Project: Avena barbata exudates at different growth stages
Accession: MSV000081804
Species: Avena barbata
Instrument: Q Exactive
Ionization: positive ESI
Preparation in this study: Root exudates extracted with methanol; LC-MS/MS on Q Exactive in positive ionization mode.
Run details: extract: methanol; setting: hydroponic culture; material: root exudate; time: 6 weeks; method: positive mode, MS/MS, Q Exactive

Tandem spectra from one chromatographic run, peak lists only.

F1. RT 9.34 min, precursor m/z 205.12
            mass    rel. int. [%]
         57.0711                3
         72.0818              100
        106.0505                3
        116.0537                4
        119.9793                9
        142.0355               16
        149.0239               24
        163.9690               53
        181.9796               29
        205.1193                9

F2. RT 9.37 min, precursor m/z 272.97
            mass    rel. int. [%]
         98.9762                6
        116.0715                6
        116.9861               13
        211.9851                4
        213.0985                8
        214.0920                7
        272.9706              100

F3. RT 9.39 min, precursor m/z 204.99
            mass    rel. int. [%]
         57.0710                3
         72.0818              100
        106.0504                3
        116.0535                2
        119.9791                6
        142.0355                8
        149.0239               21
        163.9689               39
        181.9794               24
        188.0714                2

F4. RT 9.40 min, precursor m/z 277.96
            mass    rel. int. [%]
         57.0710                4
        104.9931              100
        133.0726                1
        149.0239               30
        157.0503               16
        160.9938                4
        205.0865                1
        219.0360                3
        260.1071                1
        277.9587                1

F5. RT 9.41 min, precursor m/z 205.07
            mass    rel. int. [%]
         57.0711                3
         72.0818              100
        116.0537                3
        119.9794                7
        142.0355               17
        149.0239               20
        163.9691               50
        181.9796               25
        188.0721                3
        205.0691               56

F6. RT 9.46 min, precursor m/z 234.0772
            mass    rel. int. [%]
         88.0224                1
        112.0740               17
        144.9936               71
        163.0042                2
        171.0267                1
        173.0821                1
        217.1079                6
        234.0780              100

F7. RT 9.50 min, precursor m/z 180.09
            mass    rel. int. [%]
         56.9659                1
         85.0294                3
         98.9762               99
        116.9866              100
        134.9970               62
        140.0024               10
        145.0502                1
        153.0075                7
        158.0131               13
        180.0878                2

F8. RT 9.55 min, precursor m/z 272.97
            mass    rel. int. [%]
         59.0701                4
         61.0589                5
         69.9832                5
         98.9758                6
        116.9867                9
        134.9960                5
        214.0923                6
        246.7561                5
        272.9709              100

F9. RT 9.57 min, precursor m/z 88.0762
            mass    rel. int. [%]
         70.0662               24
         71.0695                1
         72.0454                8
         72.0818               41
         88.0766              100

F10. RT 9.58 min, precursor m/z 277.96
            mass    rel. int. [%]
         57.0710                4
        104.9931              100
        146.0218               17
        149.0240               36
        155.0325                2
        157.0501               14
        158.0540                2
        158.9980                1
        195.9549                1
        203.0919                3

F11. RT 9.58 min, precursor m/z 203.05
            mass    rel. int. [%]
        102.0924                2
        120.9662                2
        121.9666                1
        133.0505                1
        143.0321               52
        144.0354                6
        157.0504                3
        161.9682                2
        179.9786               12
        203.0535              100

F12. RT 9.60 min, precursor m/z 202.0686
            mass    rel. int. [%]
        102.0921                7
        114.0558                3
        118.9681                5
        133.9912                3
        143.0321               84
        159.9708               10
        177.9811               29
        178.9834                3
        179.9782                9
        202.0694              100

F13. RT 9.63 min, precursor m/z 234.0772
            mass    rel. int. [%]
         88.0228                2
        112.0741               18
        144.9935               71
        145.9965                1
        163.0035                1
        173.0818                1
        217.1079                9
        234.0780              100

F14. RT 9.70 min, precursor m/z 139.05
            mass    rel. int. [%]
         56.9659                8
         71.9529                5
         74.0975                2
         93.0456                2
         95.0612                3
         98.9762               93
        116.9866              100
        121.0403               15
        134.9970               73
        139.0507               31

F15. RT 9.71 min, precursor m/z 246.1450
            mass    rel. int. [%]
         72.0818               33
        104.9932               10
        117.1030                4
        130.0505               19
        147.0769              100
        148.0806                4
        228.1348                6
        229.1195                9
        229.1442                6
        246.1456               38

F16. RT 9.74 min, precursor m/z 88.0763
            mass    rel. int. [%]
         70.0662               24
         72.0454                7
         72.0818               40
         88.0766              100

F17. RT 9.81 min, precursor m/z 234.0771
            mass    rel. int. [%]
         86.0610                4
         87.0451                2
         88.0225                2
        112.0740               15
        144.9935               71
        173.0816                2
        180.0661                2
        198.0766                3
        217.1080                7
        234.0777              100

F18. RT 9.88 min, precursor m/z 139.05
            mass    rel. int. [%]
         56.9659                7
         71.9529                4
         74.0975                3
         93.0453                1
         95.0613                3
         98.9761               89
        116.9865              100
        121.0402               17
        134.9970               76
        139.0507               34

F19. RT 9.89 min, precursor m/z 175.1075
            mass    rel. int. [%]
         72.0818               41
         87.0448                9
         88.0225                9
        112.0765               60
        118.0868               71
        129.1029               52
        130.0868              100
        131.0901                7
        140.0712               33
        175.1079               15

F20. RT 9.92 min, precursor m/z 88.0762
            mass    rel. int. [%]
         70.0662               25
         72.0454                7
         72.0818               40
         88.0766              100

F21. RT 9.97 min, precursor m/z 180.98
            mass    rel. int. [%]
         98.9761               45
        116.9866               50
        119.0498               11
        123.0447               22
        134.9970               37
        136.0762              100
        140.0024                4
        147.0445               17
        158.0130                7
        165.0552               76

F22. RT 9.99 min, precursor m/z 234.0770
            mass    rel. int. [%]
         86.0611                6
         87.0451                3
         88.0224                2
        112.0741               18
        144.9935               75
        168.0664                3
        173.0815                2
        198.0765                4
        217.1082                9
        234.0778              100

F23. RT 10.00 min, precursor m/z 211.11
            mass    rel. int. [%]
         58.0666                1
         90.0921                6
        123.0117                1
        149.0600                3
        150.0895                4
        152.0481                8
        166.0845               75
        167.0877                3
        194.0430                4
        211.1061              100

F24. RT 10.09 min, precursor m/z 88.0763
            mass    rel. int. [%]
         70.0662               24
         72.0454                8
         72.0818               40
         88.0766              100

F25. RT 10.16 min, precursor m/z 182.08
            mass    rel. int. [%]
         98.9762               83
        116.9866              100
        119.0498               11
        123.0446               21
        134.9970               81
        136.0762               88
        147.0446               16
        158.0129               12
        165.0552               61
        182.0811               11

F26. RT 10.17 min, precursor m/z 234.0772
            mass    rel. int. [%]
         72.0819                1
         88.0228                2
        112.0741               18
        133.0612                1
        144.9936               69
        145.9967                2
        171.0274                2
        173.0819                2
        217.1077                9
        234.0780              100

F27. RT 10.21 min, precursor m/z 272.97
            mass    rel. int. [%]
         92.8961                4
        116.9870                4
        176.1860                3
        187.8044                4
        209.8809                3
        213.0883                3
        242.1137                7
        255.0973                4
        272.9705              100

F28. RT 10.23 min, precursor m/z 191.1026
            mass    rel. int. [%]
         56.0506                5
         74.0611              100
         84.0454                6
         90.0558                6
        130.0503                3
        130.0869               23
        145.0973                4
        173.0929                9
        174.1132                5
        191.1033               19

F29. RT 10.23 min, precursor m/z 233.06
            mass    rel. int. [%]
         55.0553                1
         72.0818               13
        112.0740                6
        133.0615               14
        134.0651                1
        144.9936               23
        215.1044                2
        216.1075                1
        217.1075                4
        233.0640              100

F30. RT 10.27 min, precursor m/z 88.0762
            mass    rel. int. [%]
         70.0662               24
         72.0454                7
         72.0818               37
         88.0766              100

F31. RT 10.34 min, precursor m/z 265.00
            mass    rel. int. [%]
         80.9486                1
        196.9669                2
        214.9775                1
        223.9776               44
        237.9943                2
        241.9882              100
        251.9841                2
        256.0041               35

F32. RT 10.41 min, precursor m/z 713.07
            mass    rel. int. [%]
        177.0440               73
        179.0412               69
        181.0387               15
        283.0508               47
        285.0477              100
        287.0448               56
        336.0539               23
        338.0510               73
        340.0485               64
        342.0447               11

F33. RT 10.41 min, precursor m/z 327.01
            mass    rel. int. [%]
         98.9850              100
        116.9949                1
        174.9929               61
        251.0013               19
        280.8091                1
        327.0086                5

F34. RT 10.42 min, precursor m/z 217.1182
            mass    rel. int. [%]
         70.0662              100
         84.0453                4
        106.0506                9
        111.0450                9
        116.0714                5
        129.0552                4
        155.0709               14
        156.0665                4
        173.0813               19
        199.0725                2

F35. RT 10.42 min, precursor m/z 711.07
            mass    rel. int. [%]
        177.0443               57
        179.0410               40
        230.0484                6
        283.0505               67
        285.0476              100
        287.0443               25
        336.0539               53
        338.0511               93
        340.0483               33
        391.0551               15

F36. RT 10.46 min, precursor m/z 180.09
            mass    rel. int. [%]
         85.0294                9
         98.9762               91
        116.9866              100
        127.0396                3
        134.9970               93
        140.0024               12
        145.0502                4
        153.0074               11
        158.0131               19
        180.0867                4

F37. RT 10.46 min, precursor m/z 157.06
            mass    rel. int. [%]
         69.0458               19
         74.9319               76
         98.9760                7
        115.9581               10
        116.9866                9
        133.9686               13
        134.9970                7
        140.0584                4
        151.9789                6
        157.0615              100

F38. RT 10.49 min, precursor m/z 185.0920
            mass    rel. int. [%]
         87.0450               20
         99.0561               49
        102.9690                1
        110.0718                3
        125.0715                1
        140.0713                2
        156.0775                5
        158.0816                6
        167.0829                1
        185.0928              100

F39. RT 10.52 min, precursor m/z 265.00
            mass    rel. int. [%]
         80.9488                1
        196.9673                2
        223.9777               43
        241.9883              100
        251.9832                1
        256.0040               32

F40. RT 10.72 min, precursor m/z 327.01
            mass    rel. int. [%]
         98.9850              100
        174.9927               51
        251.0009               21
        327.0069                3

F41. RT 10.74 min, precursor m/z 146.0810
            mass    rel. int. [%]
         55.0553                8
         60.0454               15
         82.0661               49
         84.0454               13
        100.0765               34
        106.0508                9
        123.9648               12
        128.0712               33
        130.0502               12
        146.0818              100

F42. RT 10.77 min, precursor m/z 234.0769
            mass    rel. int. [%]
         59.0614                5
         60.0565                1
         88.0223                5
        112.0740               17
        144.9935               59
        171.0264                2
        173.0811                8
        179.1078                2
        217.1075               20
        234.0776              100

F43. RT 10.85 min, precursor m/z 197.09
            mass    rel. int. [%]
        131.9619               42
        149.9724               59
        150.9760                5
        152.0687               58
        154.9778              100
        155.9814               15
        172.9885               87
        173.9923               14
        180.0640                5
        197.0903               92

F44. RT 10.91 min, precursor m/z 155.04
            mass    rel. int. [%]
         69.9620                6
         85.0770                2
         95.0612               10
        110.9881                2
        112.0376                4
        112.0875                2
        113.9515                2
        131.9619               69
        149.9724              100
        155.0435               10

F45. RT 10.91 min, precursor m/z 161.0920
            mass    rel. int. [%]
         72.0452                6
         72.0821                4
         88.0764                6
         90.0559              100
        115.0871               24
        116.0712                6
        118.9679                5
        143.0824                6
        143.1187               17
        161.0927               92

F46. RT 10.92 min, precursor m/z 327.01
            mass    rel. int. [%]
         98.9849              100
        144.0662                3
        174.9926               57
        251.0009               22
        252.0042                1
        264.1089                8
        297.9412                1
        327.0095                4

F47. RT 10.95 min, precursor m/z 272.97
            mass    rel. int. [%]
         67.0138                3
        116.0711                6
        169.0968                5
        172.0247                4
        208.0135                3
        212.8604                4
        254.1501               13
        272.9706              100

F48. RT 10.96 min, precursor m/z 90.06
            mass    rel. int. [%]
         72.0454               19
         72.0818              100
         73.0852                8

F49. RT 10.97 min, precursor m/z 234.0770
            mass    rel. int. [%]
         88.0224                5
        101.0604                2
        112.0740               19
        132.0661                1
        144.9935               73
        171.0271                4
        173.0813                2
        174.0766                7
        217.1078               16
        234.0778              100

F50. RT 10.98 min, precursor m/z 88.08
            mass    rel. int. [%]
         70.0661               23
         72.0454                8
         72.0818               34
         88.0766              100

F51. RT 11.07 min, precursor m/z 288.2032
            mass    rel. int. [%]
         70.0660                3
         86.0973                4
         90.0557                2
        126.0668               13
        156.1137                3
        158.0932                2
        175.1196               16
        271.1418                2
        271.1772                5
        288.2037              100

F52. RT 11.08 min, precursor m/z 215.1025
            mass    rel. int. [%]
         74.0974                5
        116.0535                1
        134.0195                2
        135.0561                1
        139.0160                1
        149.0718                2
        167.0821                5
        179.0820                8
        197.0927               11
        215.1035              100

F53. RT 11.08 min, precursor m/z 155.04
            mass    rel. int. [%]
         58.0662                2
         69.9621                6
         95.0613               11
        110.9882                2
        112.0375                2
        112.0876                3
        113.9517                3
        131.9619               66
        149.9725              100
        155.0430                5

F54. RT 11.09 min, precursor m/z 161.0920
            mass    rel. int. [%]
         74.0969                2
         86.0610                3
         90.0558              100
        104.1029                2
        115.0873               23
        116.0711                2
        117.1398                2
        143.0819                6
        143.1183                6
        161.0926               58

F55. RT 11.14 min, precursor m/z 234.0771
            mass    rel. int. [%]
        112.0740               18
        144.9935               72
        145.9965                1
        163.0037                2
        164.0233                1
        171.0270                2
        174.0768                3
        217.0502                1
        217.1076                4
        234.0778              100

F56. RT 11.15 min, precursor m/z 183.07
            mass    rel. int. [%]
         98.9762               72
        101.9505               30
        112.0378               89
        112.9675               28
        116.9867              100
        119.9613               27
        134.9969               63
        136.0764               60
        137.9711               30
        142.9780               78

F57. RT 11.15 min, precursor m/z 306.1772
            mass    rel. int. [%]
        104.1077               94
        173.1290               64
        175.0232               11
        190.1555              100
        217.0500                9
        219.1750               17
        235.0607               29
        246.1453               26
        263.1718                8
        306.1790               60

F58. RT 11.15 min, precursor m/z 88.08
            mass    rel. int. [%]
         70.0661               25
         72.0453                9
         72.0818               44
         88.0766              100

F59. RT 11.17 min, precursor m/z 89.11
            mass    rel. int. [%]
         70.0661               12
         72.0454               14
         72.0817              100

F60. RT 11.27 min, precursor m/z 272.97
            mass    rel. int. [%]
         60.0570                4
         63.9443                5
         67.9325                4
        116.0716                7
        207.0310                5
        212.0957               28
        213.0984               11
        214.0913               20
        241.9538                6
        272.9708              100

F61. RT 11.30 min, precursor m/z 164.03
            mass    rel. int. [%]
         62.9828               38
        105.0345                5
        119.0196               27
        120.0038               88
        124.0251                9
        137.0301                8
        141.9926                5
        142.0355              100
        160.0459               18
        164.0299               68

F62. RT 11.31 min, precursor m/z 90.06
            mass    rel. int. [%]
         72.0455               18
         72.0818              100
         73.0852                9

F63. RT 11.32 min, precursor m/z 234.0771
            mass    rel. int. [%]
         88.0224                2
        112.0740               18
        144.9935               77
        145.9966                2
        163.0042                2
        171.0272                2
        173.0817                1
        188.9835                4
        217.1078                8
        234.0779              100

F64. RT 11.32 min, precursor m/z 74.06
            mass    rel. int. [%]
         56.0506              100
         57.0346               34
         74.0611               98

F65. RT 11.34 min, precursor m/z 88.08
            mass    rel. int. [%]
         70.0662               24
         71.0696                1
         72.0455                8
         72.0819               30
         88.0767              100

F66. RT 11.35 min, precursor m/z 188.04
            mass    rel. int. [%]
         83.0865               15
         88.0225              100
         89.0259                5
         96.0065               20
        104.9930               31
        105.0485                4
        124.0375              100
        142.9780                4
        150.0080               15
        168.0185                5

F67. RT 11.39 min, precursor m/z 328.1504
            mass    rel. int. [%]
         98.9850               46
        114.0557                7
        174.9927               21
        176.9896                7
        196.0726                9
        210.1244                3
        227.1033               54
        251.0011                5
        252.9977                5
        328.1512              100

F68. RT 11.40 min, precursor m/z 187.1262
            mass    rel. int. [%]
         83.0865               10
         88.0225               87
         96.0063                6
        104.9932               27
        105.0489                4
        116.0717                2
        124.0374               26
        142.0690                6
        181.0290                2
        187.1270              100

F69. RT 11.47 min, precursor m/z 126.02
            mass    rel. int. [%]
         56.0505                2
         81.0705                2
         85.0770                2
        108.0122               49
        109.0771                2
        111.0213               15
        120.0208                2
        121.0172                7
        126.0226              100

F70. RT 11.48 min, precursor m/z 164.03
            mass    rel. int. [%]
         62.9828               27
        101.0717                2
        105.0342                4
        119.0196               24
        120.0039               79
        124.0249                6
        137.0302                9
        142.0355              100
        160.0460               19
        164.0298               55

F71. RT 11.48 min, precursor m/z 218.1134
            mass    rel. int. [%]
         83.0613               12
         84.0453               16
         90.0559               39
         98.9762               10
        101.0718               14
        155.0822               12
        174.0081               27
        192.0184               24
        200.1036              100
        201.0880               68

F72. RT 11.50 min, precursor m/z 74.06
            mass    rel. int. [%]
         56.0506              100
         57.0346               38
         74.0611               91

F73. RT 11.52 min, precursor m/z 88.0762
            mass    rel. int. [%]
         70.0662               23
         72.0454                7
         72.0818               23
         88.0766              100

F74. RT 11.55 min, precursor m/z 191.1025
            mass    rel. int. [%]
         62.0612              100
         84.0453               20
        127.0872                3
        128.0712               32
        130.0506               21
        149.0239                3
        173.0927               19
        174.0768               59
        175.0802                3
        191.1033               33

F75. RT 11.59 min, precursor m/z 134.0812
            mass    rel. int. [%]
         59.0502                4
         70.0662               59
         71.0502              100
         72.0536                2
         73.0658                2
         74.0248                2
         88.0225                2
         88.0766               89
        116.0714               10
        134.0817               35

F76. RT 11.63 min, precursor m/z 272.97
            mass    rel. int. [%]
         60.0569                6
        169.0973                5
        177.1302                4
        202.1207                5
        212.0953                7
        213.0984               26
        214.0925               25
        272.9710              100

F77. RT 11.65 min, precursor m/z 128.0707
            mass    rel. int. [%]
         55.0553                2
         56.0505                2
         82.0661               25
         83.0865                6
         84.0453               49
         87.0675               24
        100.0764               20
        110.0607               12
        111.0562                2
        128.0713              100

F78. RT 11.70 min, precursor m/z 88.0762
            mass    rel. int. [%]
         70.0662               25
         72.0454                9
         72.0818               26
         88.0766              100

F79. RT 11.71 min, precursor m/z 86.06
            mass    rel. int. [%]
         53.0033                4
         58.0662                1
         68.0506                3
         69.0346               57
         86.0610              100

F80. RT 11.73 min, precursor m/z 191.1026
            mass    rel. int. [%]
         62.0612              100
         84.0454               21
        127.0871                3
        128.0712               35
        130.0505               23
        145.0981                2
        173.0928               19
        174.0768               65
        175.0801                3
        191.1033               31

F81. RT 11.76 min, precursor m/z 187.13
            mass    rel. int. [%]
         83.0863                8
         88.0225               70
        104.9931               61
        105.0488                4
        105.9963                1
        106.1441                1
        130.9394                2
        142.0688                4
        164.0231                4
        187.1269              100

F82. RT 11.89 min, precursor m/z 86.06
            mass    rel. int. [%]
         53.0033                5
         58.0662                1
         68.0505                6
         69.0345              100
         70.0378                2
         86.0610               33

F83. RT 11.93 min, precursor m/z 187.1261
            mass    rel. int. [%]
         62.9828                2
         83.0864               12
         88.0224               87
        104.9930               32
        105.0485                4
        130.9386                2
        142.0692                5
        163.0187                2
        181.0292                2
        187.1269              100

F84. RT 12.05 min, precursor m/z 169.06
            mass    rel. int. [%]
         89.0606                3
        107.0863                3
        109.0655                3
        124.0381                6
        124.0876                5
        127.0619               23
        151.0484              100
        152.0322               42
        152.0718                3
        169.0590               22

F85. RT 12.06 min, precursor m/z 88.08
            mass    rel. int. [%]
         70.0379                2
         70.0662               24
         72.0454                8
         72.0818               26
         88.0766              100

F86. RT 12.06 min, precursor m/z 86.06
            mass    rel. int. [%]
         53.0033                4
         58.0663                2
         68.0505                5
         69.0345              100
         70.0378                2
         86.0610               52

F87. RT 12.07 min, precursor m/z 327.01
            mass    rel. int. [%]
         85.0293                1
         98.9850              100
        174.9928               44
        251.0018               16
        256.0900                1
        327.0118                1

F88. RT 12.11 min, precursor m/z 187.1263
            mass    rel. int. [%]
         83.0866               10
         84.0454                4
         88.0225               78
        104.9932               41
        124.0760                5
        142.0691                6
        152.0710                4
        163.0183                2
        170.0816                4
        187.1271              100

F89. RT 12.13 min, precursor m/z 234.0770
            mass    rel. int. [%]
         74.0610                3
         88.0225                1
        112.0740               17
        133.0614                4
        144.9936               66
        145.9966                1
        173.0819                1
        217.0834                3
        217.1080               10
        234.0779              100

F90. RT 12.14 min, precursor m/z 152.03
            mass    rel. int. [%]
         58.0663               77
         59.0504                4
         59.0741              100
         89.0605               17
         89.9911                4
         93.0709                5
        134.0605                5

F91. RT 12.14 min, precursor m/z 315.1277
            mass    rel. int. [%]
         91.0552                5
         92.0584                3
        149.0238                2
        151.0484               22
        152.0324               20
        169.0590              100
        170.0633                3
        212.0957                5
        297.1057                2
        298.0889                3

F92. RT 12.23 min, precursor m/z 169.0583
            mass    rel. int. [%]
        124.0376                5
        127.0622                1
        151.0484              100
        152.0324               47
        169.0591               20

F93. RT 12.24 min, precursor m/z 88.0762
            mass    rel. int. [%]
         70.0662               24
         72.0454                7
         72.0818               28
         88.0766              100

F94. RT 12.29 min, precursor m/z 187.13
            mass    rel. int. [%]
         55.0554                2
         83.0866                8
         88.0225               74
        104.9931               55
        105.0489                2
        130.9394                1
        142.0692                4
        163.0186                2
        170.0817                1
        187.1270              100

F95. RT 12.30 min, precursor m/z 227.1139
            mass    rel. int. [%]
         60.0456                9
        110.0720               72
        114.9621                7
        156.0774              100
        166.0625                6
        181.1085               12
        192.0777                6
        203.0351                8
        209.1041               45
        227.1151               73

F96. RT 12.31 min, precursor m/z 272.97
            mass    rel. int. [%]
         52.9058                4
         58.9901                4
         75.9116                5
        175.1195               11
        191.0410                6
        203.8739                5
        212.8670                5
        213.0982                6
        214.0922                5
        272.9708              100

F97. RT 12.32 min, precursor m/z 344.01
            mass    rel. int. [%]
         70.9427                5
        112.1002               27
        112.9406                9
        130.9508                7
        172.0143                6
        228.0041                9
        241.0121                6
        262.9828                8
        300.0253              100
        301.0283                6

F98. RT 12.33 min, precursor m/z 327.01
            mass    rel. int. [%]
         98.9851              100
        174.9930               58
        251.0013               22
        327.0060                1

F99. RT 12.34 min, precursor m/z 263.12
            mass    rel. int. [%]
         98.0608                3
        104.9931               49
        132.0661                5
        144.0661              100
        145.0695                3
        180.9794                4
        185.0930               11
        199.1080                5
        217.1189                7
        227.1031               10

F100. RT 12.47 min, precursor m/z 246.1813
            mass    rel. int. [%]
         72.0818               23
         84.0818               14
         86.0974               89
        129.1028               56
        130.0869               18
        147.1133               83
        228.1715               11
        229.1190                5
        229.1446                6
        246.1821              100

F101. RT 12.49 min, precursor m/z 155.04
            mass    rel. int. [%]
         58.0663                1
         69.9620                6
         95.0613               10
        110.0223                2
        110.0722                7
        113.9517                2
        131.9619               57
        138.0168                9
        149.9725              100
        155.0432               31

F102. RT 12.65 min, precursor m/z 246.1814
            mass    rel. int. [%]
         72.0818               24
         84.0817               13
         86.0974               20
        129.1028               55
        130.0869               20
        147.1134               79
        183.1130                4
        228.1716               14
        229.1449                4
        246.1820              100

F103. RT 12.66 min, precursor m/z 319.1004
            mass    rel. int. [%]
        104.9931                1
        110.0719                2
        157.0479               15
        185.0427                4
        290.9930                1
        319.1010              100

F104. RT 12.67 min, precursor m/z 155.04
            mass    rel. int. [%]
         59.0740                3
         69.9619                5
         95.0613               12
        110.0219                4
        110.0720               31
        110.9880                4
        131.9619               66
        138.0166               25
        149.9724              100
        155.0432               86

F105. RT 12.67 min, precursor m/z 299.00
            mass    rel. int. [%]
        130.9392                9
        153.0141                2
        187.0017               31
        189.0876               19
        238.9825               19
        243.0648                7
        252.9965                3
        255.0141                2
        256.9921                3
        299.0040              100

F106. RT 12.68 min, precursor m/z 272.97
            mass    rel. int. [%]
         54.9183                4
         60.0567                6
         66.8843                4
         70.0662               10
         90.9145                5
        175.1194               45
        215.1409                6
        257.1616               31
        272.9706              100

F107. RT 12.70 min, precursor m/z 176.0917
            mass    rel. int. [%]
         87.0449               39
         90.0558               17
         98.0608               38
        116.0713               64
        118.0869               17
        140.0710               28
        149.0239               17
        158.0815                3
        159.9987                3
        176.0923              100

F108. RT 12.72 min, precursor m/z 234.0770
            mass    rel. int. [%]
         83.0613                3
        106.0506               10
        112.0739               18
        144.9935               70
        173.0815                3
        199.0718                3
        216.0986               21
        217.0826               15
        217.1074               10
        234.0778              100

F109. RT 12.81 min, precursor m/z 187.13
            mass    rel. int. [%]
         83.0863               10
         88.0224               71
        104.9931               76
        105.0488                2
        105.9962                2
        130.9393                2
        142.0691                5
        163.0182                4
        176.0407                1
        187.1269              100

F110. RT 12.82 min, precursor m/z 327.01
            mass    rel. int. [%]
         98.9850              100
        116.9957                1
        174.9927               54
        251.0008               23
        327.0093                1

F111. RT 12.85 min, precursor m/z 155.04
            mass    rel. int. [%]
         58.0662                3
         69.9619                6
         85.0769                4
         95.0611               13
        110.0720               41
        112.0877                3
        131.9619               67
        138.0164                3
        149.9725              100
        155.0434               11

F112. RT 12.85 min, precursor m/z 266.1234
            mass    rel. int. [%]
         86.0610                3
         98.0610                3
        104.9930                3
        182.0818                6
        223.9780                4
        230.1028               16
        241.9883                9
        248.1136              100
        249.1165                5
        266.1242               27

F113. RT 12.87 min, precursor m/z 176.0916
            mass    rel. int. [%]
         87.0450               38
         90.0558               16
         98.0609               42
        113.0714                7
        116.0713               63
        118.0868               29
        140.0711               27
        149.0239               31
        159.0767               19
        176.0922              100

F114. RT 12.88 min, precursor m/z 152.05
            mass    rel. int. [%]
         58.0663               11
         59.0502                1
         59.0740               17
         89.0605                2
        134.0604                1
        152.0478              100

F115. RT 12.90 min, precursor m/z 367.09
            mass    rel. int. [%]
         59.0615              100
         60.0566                5
        309.0418               10
        324.0020                2

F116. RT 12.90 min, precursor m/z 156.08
            mass    rel. int. [%]
         69.9621                3
         83.0613                1
         95.0612               11
        110.0720              100
        111.0561                3
        111.0755                3
        112.0877                3
        131.9618               21
        149.9725               34
        156.0772               32

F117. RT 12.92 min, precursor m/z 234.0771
            mass    rel. int. [%]
         88.0224                5
        101.0604                2
        112.0739               15
        144.9935               67
        171.0274                2
        173.0816                3
        179.1069                5
        199.0969                3
        217.1079               24
        234.0776              100

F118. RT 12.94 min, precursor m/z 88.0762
            mass    rel. int. [%]
         70.0297                1
         70.0661               24
         72.0454                7
         72.0818               28
         88.0766              100
